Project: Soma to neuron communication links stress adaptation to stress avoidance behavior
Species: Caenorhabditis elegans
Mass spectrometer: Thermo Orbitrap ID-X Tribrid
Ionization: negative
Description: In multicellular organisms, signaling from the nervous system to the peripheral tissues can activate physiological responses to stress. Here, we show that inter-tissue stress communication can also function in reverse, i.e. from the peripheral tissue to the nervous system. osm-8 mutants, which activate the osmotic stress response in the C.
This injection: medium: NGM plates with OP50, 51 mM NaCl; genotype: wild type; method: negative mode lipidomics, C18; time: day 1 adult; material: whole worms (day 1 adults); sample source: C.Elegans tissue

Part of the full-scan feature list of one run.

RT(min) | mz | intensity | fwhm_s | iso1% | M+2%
3.60 | 950.5371 | 1.2e5 | 40 | 70 | -
3.60 | 361.1324 | 1.2e5 | 14 | - | -
3.60 | 423.3476 | 1.2e5 | 27 | - | -
3.60 | 497.3845 | 1.1e5 | 44 | - | -
3.60 | 339.2538 | 1.0e5 | 40 | - | -
3.60 | 328.2574 | 9.4e4 | 46 | - | -
3.60 | 924.5231 | 9.3e4 | 30 | 72 | -
3.60 | 611.4525 | 8.9e4 | 26 | - | -
3.60 | 397.2956 | 8.8e4 | 49 | - | -
3.60 | 509.3844 | 8.1e4 | 46 | - | -
3.60 | 397.2593 | 7.9e4 | 20 | - | -
3.60 | 425.2905 | 7.2e4 | 37 | - | -
3.60 | 453.3946 | 7.1e4 | 27 | - | -
3.60 | 527.3951 | 7.0e4 | 38 | - | -
3.60 | 597.4369 | 6.8e4 | 40 | - | -
3.60 | 383.2072 | 6.8e4 | 41 | - | -
3.60 | 720.4095 | 6.7e4 | 8 | - | -
3.60 | 455.2284 | 6.4e4 | 11 | - | -
3.62 | 530.1973 | 2.9e5 | 8 | - | -
3.62 | 353.3058 | 2.1e5 | 36 | - | -
3.62 | 453.3583 | 2.1e5 | 17 | - | -
3.62 | 469.3895 | 2.0e5 | 30 | - | -
3.62 | 937.5141 | 1.9e5 | 6 | - | -
3.62 | 439.3788 | 1.9e5 | 30 | - | -
3.62 | 395.3164 | 1.9e5 | 24 | - | -
3.62 | 960.5439 | 1.8e5 | 27 | 53 | -
3.62 | 411.3112 | 1.7e5 | 26 | - | -
3.62 | 474.2858 | 1.6e5 | 14 | - | -
3.62 | 367.3214 | 1.6e5 | 41 | - | -
3.62 | 389.2177 | 1.6e5 | 55 | - | -
3.62 | 932.5281 | 1.5e5 | 20 | 42 | -
3.62 | 639.4840 | 1.3e5 | 9 | - | -
3.62 | 537.4157 | 1.2e5 | 23 | - | -
3.62 | 343.2487 | 1.2e5 | 26 | - | -
3.62 | 341.3057 | 1.2e5 | 44 | - | -
3.62 | 467.3375 | 1.1e5 | 30 | - | -
3.62 | 441.3582 | 1.1e5 | 37 | - | -
3.62 | 625.4683 | 1.1e5 | 12 | - | -
3.62 | 550.3148 | 1.0e5 | 14 | - | -
3.62 | 569.4058 | 9.4e4 | 18 | - | -
3.62 | 429.1763 | 8.7e4 | 30 | - | -
3.62 | 399.3112 | 8.3e4 | 37 | - | -
3.62 | 409.2955 | 8.1e4 | 41 | - | -
3.62 | 541.4108 | 8.1e4 | 36 | - | -
3.62 | 413.2542 | 8.0e4 | 38 | - | -
3.62 | 862.4712 | 7.6e4 | 12 | - | -
3.62 | 620.3564 | 7.4e4 | 21 | - | -
3.62 | 465.3581 | 7.1e4 | 27 | - | -
3.62 | 553.4106 | 6.6e4 | 56 | - | -
3.62 | 900.5223 | 6.4e4 | 24 | - | -
3.62 | 455.3010 | 6.4e4 | 32 | - | -
3.62 | 431.2648 | 6.4e4 | 37 | - | -
3.62 | 595.4218 | 6.3e4 | 15 | - | -
3.62 | 311.1135 | 6.0e4 | 102 | - | -
3.62 | 890.4652 | 5.0e4 | 14 | - | -
3.62 | 423.3109 | 4.5e4 | 14 | - | -
3.65 | 369.3007 | 3.8e5 | 35 | 38 | -
3.65 | 311.2590 | 2.9e5 | 21 | 18 | -
3.65 | 282.2438 | 2.5e5 | 6 | - | -
3.65 | 409.3319 | 2.0e5 | 27 | - | -
3.65 | 525.4158 | 2.0e5 | 36 | 27 | -
3.65 | 367.2850 | 1.6e5 | 32 | - | -
3.65 | 483.3687 | 1.6e5 | 26 | 49 | -
3.65 | 548.2967 | 1.5e5 | 5 | - | -
3.65 | 327.2905 | 1.5e5 | 11 | - | -
3.65 | 371.2800 | 1.5e5 | 47 | - | -
3.65 | 511.4002 | 1.4e5 | 37 | - | -
3.65 | 427.3425 | 1.3e5 | 37 | - | -
3.65 | 495.4051 | 1.2e5 | 50 | - | -
3.65 | 704.4138 | 1.2e5 | 21 | - | -
3.65 | 567.4265 | 1.1e5 | 35 | - | -
3.65 | 846.4759 | 1.1e5 | 35 | - | -
3.65 | 942.5341 | 1.0e5 | 33 | - | -
3.65 | 457.3167 | 9.7e4 | 33 | - | -
3.65 | 455.3375 | 9.5e4 | 49 | - | -
3.65 | 513.3794 | 9.2e4 | 35 | - | -
3.65 | 539.3951 | 9.1e4 | 33 | - | -
3.65 | 652.3826 | 8.9e4 | 12 | - | -
3.65 | 346.2595 | 8.7e4 | 30 | - | -
3.65 | 525.3793 | 8.4e4 | 35 | - | -
3.65 | 481.3531 | 8.1e4 | 15 | - | -
3.65 | 483.4051 | 7.6e4 | 46 | - | -
3.65 | 315.2540 | 7.6e4 | 49 | - | -
3.65 | 828.4659 | 6.8e4 | 37 | - | -
3.65 | 641.4631 | 6.7e4 | 27 | - | -
3.65 | 541.3745 | 6.1e4 | 29 | - | -
3.67 | 564.3439 | 1.6e5 | 6 | - | -
3.67 | 926.5387 | 1.5e5 | 43 | 61 | -
3.67 | 353.2694 | 1.3e5 | 32 | - | -
3.67 | 481.3895 | 1.1e5 | 35 | - | -
3.67 | 441.3218 | 1.1e5 | 38 | - | -
3.67 | 748.4396 | 1.1e5 | 11 | - | -
3.67 | 471.3689 | 7.8e4 | 44 | - | -
3.67 | 908.5283 | 7.8e4 | 38 | - | -
3.67 | 616.3618 | 7.2e4 | 12 | - | -
3.67 | 356.2883 | 6.2e4 | 6 | - | -
3.67 | 309.1706 | 6.2e4 | 44 | - | -
3.70 | 298.2467 | 2.2e5 | 113 | - | -
3.70 | 397.3319 | 2.2e5 | 44 | 27 | -
3.70 | 325.2747 | 1.7e5 | 67 | - | -
3.70 | 720.4450 | 1.3e5 | 12 | - | -
3.70 | 738.4557 | 1.2e5 | 8 | - | -
3.70 | 523.4000 | 9.8e4 | 33 | - | -
3.70 | 555.4264 | 8.7e4 | 52 | - | -
3.70 | 475.2907 | 6.1e4 | 71 | - | -
3.70 | 916.5325 | 5.9e4 | 12 | - | -
3.70 | 623.4524 | 5.2e4 | 17 | - | -
3.72 | 744.4450 | 3.2e5 | 12 | 40 | -
3.72 | 327.2539 | 2.7e5 | 43 | - | -
3.72 | 370.2959 | 2.6e5 | 6 | - | -
3.72 | 405.2220 | 2.4e5 | 8 | - | -
3.72 | 948.5213 | 1.8e5 | 24 | 59 | -
3.72 | 382.3403 | 1.8e5 | 53 | - | -
3.72 | 383.3163 | 1.5e5 | 33 | - | -
3.72 | 739.0185 | 1.3e5 | 6 | - | -
3.72 | 604.3615 | 1.3e5 | 11 | - | -
3.72 | 551.4314 | 1.0e5 | 46 | - | -
3.72 | 581.4419 | 9.4e4 | 40 | - | -
3.72 | 451.3426 | 8.6e4 | 33 | - | -
3.72 | 830.4817 | 8.2e4 | 20 | - | -
3.72 | 962.5582 | 7.8e4 | 50 | - | -
3.72 | 565.4470 | 6.8e4 | 44 | - | -
3.72 | 527.4315 | 6.6e4 | 30 | - | -
3.72 | 627.4837 | 5.2e4 | 14 | - | -
3.72 | 585.4370 | 5.2e4 | 23 | - | -
3.75 | 411.3476 | 3.4e5 | 37 | 37 | -
3.75 | 359.2201 | 2.2e5 | 8 | - | -
3.75 | 517.3380 | 2.2e5 | 8 | - | -
3.75 | 425.3268 | 2.2e5 | 44 | 28 | -
3.75 | 795.2727 | 1.8e5 | 6 | - | -
3.75 | 681.2959 | 1.8e5 | 5 | - | -
3.75 | 299.0263 | 1.4e5 | 6 | - | -
3.75 | 425.3632 | 1.3e5 | 43 | - | -
3.75 | 357.2643 | 1.2e5 | 14 | - | -
3.75 | 567.4628 | 1.0e5 | 52 | - | -
3.75 | 934.5430 | 8.6e4 | 41 | - | -
3.75 | 385.1500 | 8.5e4 | 12 | - | -
3.75 | 569.4422 | 8.4e4 | 27 | - | -
3.75 | 441.2852 | 6.5e4 | 52 | - | -
3.75 | 531.3173 | 5.4e4 | 23 | - | -
3.77 | 437.3632 | 1.5e5 | 38 | - | -
3.77 | 280.2280 | 1.5e5 | 6 | - | -
3.77 | 423.2727 | 1.3e5 | 6 | - | -
3.77 | 385.2955 | 1.2e5 | 46 | - | -
3.77 | 375.2748 | 1.0e5 | 12 | - | -
3.77 | 521.2242 | 7.7e4 | 6 | - | -
3.77 | 513.4158 | 6.6e4 | 56 | - | -
3.77 | 515.2493 | 6.2e4 | 29 | - | -
3.77 | 646.3721 | 5.4e4 | 17 | - | -
3.77 | 794.4819 | 4.4e4 | 6 | - | -
3.80 | 548.4165 | 2.5e5 | 6 | - | -
3.80 | 358.2959 | 1.2e5 | 8 | - | -
3.80 | 676.3805 | 1.2e5 | 11 | - | -
3.80 | 876.5038 | 9.3e4 | 8 | - | -
3.80 | 381.3007 | 7.4e4 | 49 | - | -
3.80 | 433.1717 | 6.7e4 | 11 | - | -
3.80 | 495.3688 | 6.0e4 | 32 | - | -
3.80 | 272.1220 | 5.6e4 | 47 | - | -
3.80 | 305.1241 | 5.6e4 | 8 | - | -
3.80 | 383.1707 | 5.0e4 | 20 | - | -
3.80 | 591.3021 | 5.0e4 | 12 | - | -
3.80 | 840.4654 | 4.5e4 | 18 | - | -
3.82 | 414.3585 | 8.2e4 | 8 | - | -
3.82 | 583.4214 | 7.4e4 | 44 | - | -
3.82 | 595.4578 | 7.3e4 | 36 | - | -
3.82 | 390.3123 | 6.4e4 | 73 | - | -
3.82 | 375.2384 | 5.9e4 | 33 | - | -
3.85 | 692.4137 | 2.2e5 | 11 | 40 | -
3.85 | 427.3061 | 2.0e5 | 17 | - | -
3.85 | 642.3771 | 1.4e5 | 6 | - | -
3.85 | 577.2863 | 4.8e4 | 11 | - | -
3.87 | 369.2431 | 3.4e5 | 8 | 25 | -
3.87 | 455.3739 | 2.1e5 | 32 | - | -
3.87 | 592.3616 | 1.2e5 | 8 | - | -
3.87 | 609.4731 | 6.9e4 | 47 | - | -
3.87 | 770.4604 | 6.3e4 | 24 | - | -
3.87 | 606.3410 | 6.0e4 | 15 | - | -
3.87 | 487.2180 | 5.7e4 | 11 | - | -
3.87 | 898.5439 | 5.7e4 | 14 | - | -
3.87 | 788.4709 | 5.6e4 | 8 | - | -
3.90 | 441.1074 | 2.1e5 | 11 | - | -
3.90 | 575.3457 | 1.6e5 | 8 | - | -
3.90 | 539.4315 | 1.3e5 | 55 | - | -
3.90 | 858.4755 | 1.1e5 | 15 | - | -
3.90 | 527.3585 | 8.4e4 | 9 | - | -
3.90 | 904.5542 | 8.0e4 | 12 | - | -
3.90 | 574.3122 | 7.4e4 | 9 | - | -
3.90 | 501.1286 | 6.5e4 | 21 | - | -
3.90 | 569.4786 | 5.8e4 | 6 | - | -
3.90 | 896.5283 | 5.6e4 | 18 | - | -
3.90 | 581.4783 | 5.4e4 | 39 | - | -
3.90 | 496.4085 | 5.1e4 | 12 | - | -
3.92 | 439.3061 | 3.1e5 | 12 | - | -
3.92 | 860.4908 | 1.2e5 | 30 | 50 | -
3.92 | 553.4470 | 9.4e4 | 59 | - | -
3.92 | 842.4810 | 8.3e4 | 56 | 62 | -
3.92 | 888.5230 | 7.0e4 | 49 | - | -
3.92 | 852.5015 | 6.3e4 | 11 | - | -
3.92 | 625.5042 | 4.7e4 | 32 | - | -
3.92 | 371.1340 | 4.6e4 | 14 | - | -
